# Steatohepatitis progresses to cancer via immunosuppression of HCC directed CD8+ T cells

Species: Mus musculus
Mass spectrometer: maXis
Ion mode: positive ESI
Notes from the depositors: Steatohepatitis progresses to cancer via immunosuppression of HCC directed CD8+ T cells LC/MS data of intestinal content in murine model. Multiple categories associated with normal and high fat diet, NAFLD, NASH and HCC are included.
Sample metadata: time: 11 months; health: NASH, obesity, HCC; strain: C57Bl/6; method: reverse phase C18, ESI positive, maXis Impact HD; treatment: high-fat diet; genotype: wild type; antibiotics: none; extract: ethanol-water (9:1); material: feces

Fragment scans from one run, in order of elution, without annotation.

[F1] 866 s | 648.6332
peak 252.2613 7
peak 262.2489 17
peak 264.2669 96
peak 265.2693 10
peak 266.2667 8
peak 282.2761 26
peak 283.2781 11
peak 285.2534 8
peak 287.1545 15
peak 344.2212 10
peak 612.6143 11
peak 628.6030 9
peak 630.6116 100
peak 631.6252 35

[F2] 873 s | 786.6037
peak 124.9983 6
peak 146.9862 6
peak 184.0727 100
peak 600.5219 4
peak 724.4980 8
peak 782.5689 13
peak 783.5726 20
peak 784.5932 8
peak 786.5997 45

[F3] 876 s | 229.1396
peak 129.9755 10
peak 131.0588 9
peak 145.9518 10
peak 148.0883 16
peak 186.9318 18
peak 186.9842 16
peak 187.9838 7
peak 189.1357 8
peak 211.0984 10
peak 214.1365 7
peak 229.1409 100

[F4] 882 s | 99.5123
peak 74.9381 9
peak 79.9962 5
peak 82.0662 4
peak 84.0000 5
peak 87.0065 12
peak 88.0058 58
peak 88.9524 6
peak 89.0031 7
peak 90.1212 5
peak 92.9484 8
peak 96.9722 4
peak 97.0099 100
peak 98.0070 19

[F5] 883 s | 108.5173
peak 77.9998 23
peak 86.0066 20
peak 87.0050 93
peak 88.0043 18
peak 90.9891 7
peak 93.9341 6
peak 95.0114 11
peak 96.0092 100
peak 97.0093 7
peak 98.0128 55
peak 104.9972 5
peak 105.0142 12
peak 106.0150 12
peak 107.0169 12

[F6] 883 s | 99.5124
peak 78.9996 9
peak 87.0030 21
peak 88.0042 41
peak 90.9487 9
peak 92.0094 7
peak 96.0085 30
peak 97.0096 100
peak 98.0068 27

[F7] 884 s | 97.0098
peak 77.9990 39
peak 85.9968 10
peak 87.0048 100
peak 88.0049 10
peak 89.0067 12
peak 97.0096 22

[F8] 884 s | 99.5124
peak 74.9369 4
peak 78.9979 7
peak 87.0040 52
peak 88.0045 32
peak 88.0225 7
peak 89.0024 6
peak 96.0094 60
peak 97.0099 100
peak 98.0081 14

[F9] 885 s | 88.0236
peak 74.9384 41
peak 75.0094 40
peak 76.9988 35
peak 77.9995 100
peak 79.9993 38
peak 81.9374 34
peak 82.9969 34
peak 86.0054 83

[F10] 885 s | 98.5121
peak 77.9983 9
peak 86.0066 8
peak 87.0044 100
peak 88.0041 16
peak 90.9477 7
peak 95.0123 11
peak 96.0102 76
peak 97.0094 29

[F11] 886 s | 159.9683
peak 97.9680 34
peak 117.9847 17
peak 118.9426 18
peak 118.9655 16
peak 128.9485 41
peak 131.9704 15
peak 132.9598 14
peak 135.9451 33
peak 135.9682 19
peak 141.9576 38
peak 144.0027 20
peak 146.9582 28
peak 153.9542 20
peak 159.9669 100

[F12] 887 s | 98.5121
peak 78.0000 9
peak 86.0082 5
peak 87.0048 100
peak 88.0054 14
peak 95.0116 5
peak 96.0092 69
peak 97.0102 16

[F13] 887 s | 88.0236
peak 77.0026 20
peak 77.9977 59
peak 82.9960 32
peak 86.0064 100

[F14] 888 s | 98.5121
peak 78.0000 19
peak 79.0011 4
peak 86.0067 12
peak 87.0050 100
peak 88.0028 11
peak 88.0222 4
peak 95.0125 8
peak 96.0093 92
peak 97.0099 14

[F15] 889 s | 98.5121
peak 77.9991 12
peak 86.0074 10
peak 87.0045 100
peak 90.9484 6
peak 96.0098 64
peak 97.0086 6

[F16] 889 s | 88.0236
peak 75.0133 5
peak 77.0011 6
peak 77.9989 41
peak 78.0911 5
peak 82.9992 8
peak 86.0073 100

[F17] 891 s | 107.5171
peak 77.0016 26
peak 78.0258 5
peak 80.9965 9
peak 86.0071 100
peak 90.9508 8
peak 93.0185 29
peak 94.9990 8
peak 95.0112 11
peak 96.0100 36
peak 97.0107 10
peak 97.9535 14
peak 97.9704 7
peak 101.0287 9
peak 105.9377 8

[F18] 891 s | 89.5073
peak 78.0002 12
peak 86.0081 7
peak 87.0046 100

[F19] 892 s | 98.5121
peak 77.9993 16
peak 86.0066 11
peak 87.0048 100
peak 90.9452 5
peak 95.0109 4
peak 96.0098 81

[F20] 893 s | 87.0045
peak 75.0091 48
peak 78.0008 33
peak 84.0137 53
peak 85.0080 58
peak 87.0008 100

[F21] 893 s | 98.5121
peak 78.0000 8
peak 82.9974 5
peak 87.0047 100
peak 90.9479 6
peak 95.0118 9
peak 96.0094 63
peak 97.0105 5

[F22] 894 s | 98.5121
peak 77.9999 10
peak 86.0050 5
peak 87.0045 100
peak 90.9496 4
peak 95.0116 4
peak 96.0092 68
peak 97.0087 4

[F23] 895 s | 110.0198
peak 78.0002 14
peak 87.0045 100
peak 96.0096 58
peak 98.0153 6
peak 99.0129 42
peak 99.9475 7

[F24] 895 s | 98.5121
peak 77.9997 11
peak 86.0066 9
peak 87.0043 100
peak 90.9480 6
peak 95.0114 6
peak 96.0095 86
peak 97.0085 6

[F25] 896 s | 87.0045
peak 86.0065 100
peak 87.0041 31

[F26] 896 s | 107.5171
peak 77.0014 25
peak 82.9959 6
peak 84.0149 21
peak 86.0070 100
peak 87.0059 25
peak 92.0784 8
peak 93.0217 13
peak 94.0098 7
peak 95.0122 37
peak 96.0097 11
peak 98.9502 6
peak 99.0129 6
peak 104.0189 9

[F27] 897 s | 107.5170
peak 75.0098 13
peak 77.0029 26
peak 81.9999 15
peak 84.0156 15
peak 84.9768 20
peak 86.0071 100
peak 87.0033 26
peak 88.0247 19
peak 88.9511 29
peak 93.0216 17
peak 95.0087 84
peak 96.0097 15
peak 98.0194 28
peak 102.0247 17

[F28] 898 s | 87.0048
peak 77.0026 1
peak 77.8976 1
peak 77.9995 5
peak 79.0016 2
peak 81.9995 1
peak 82.9984 2
peak 84.9616 3
peak 87.0049 100

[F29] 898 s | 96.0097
peak 77.9995 12
peak 81.9392 5
peak 86.0057 8
peak 87.0047 100
peak 90.9486 15
peak 96.0099 54

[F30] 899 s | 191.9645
peak 90.9487 36
peak 97.9703 18
peak 121.9636 28
peak 142.9514 17
peak 146.9756 17
peak 149.0122 17
peak 149.9629 26
peak 150.9684 51
peak 164.9818 100
peak 167.9749 20
peak 168.9447 19
peak 171.9887 28
peak 173.9616 23
peak 191.9677 18

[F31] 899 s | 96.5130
peak 77.9997 8
peak 81.9406 5
peak 86.0081 14
peak 87.0047 100
peak 90.9480 32

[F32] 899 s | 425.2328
peak 139.0129 13
peak 213.0136 11
peak 242.0759 11
peak 333.2112 11
peak 336.1726 11
peak 337.1841 12
peak 341.2304 11
peak 341.9149 12
peak 354.1242 12
peak 355.1899 20
peak 382.0363 12
peak 414.0238 12
peak 423.2291 27
peak 425.2330 100

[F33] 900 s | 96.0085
peak 77.9990 13
peak 86.0071 15
peak 87.0048 100
peak 96.0097 44

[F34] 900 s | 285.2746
peak 95.0842 16
peak 149.1312 14
peak 215.9031 19
peak 219.2093 25
peak 224.9350 16
peak 231.9009 18
peak 234.9193 20
peak 247.9011 15
peak 256.9043 14
peak 257.2460 100
peak 258.2552 35
peak 259.8926 19
peak 264.8682 43
peak 282.8801 37

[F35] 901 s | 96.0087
peak 77.0026 4
peak 77.9994 7
peak 86.0069 19
peak 87.0046 100
peak 90.9478 7
peak 96.0101 37
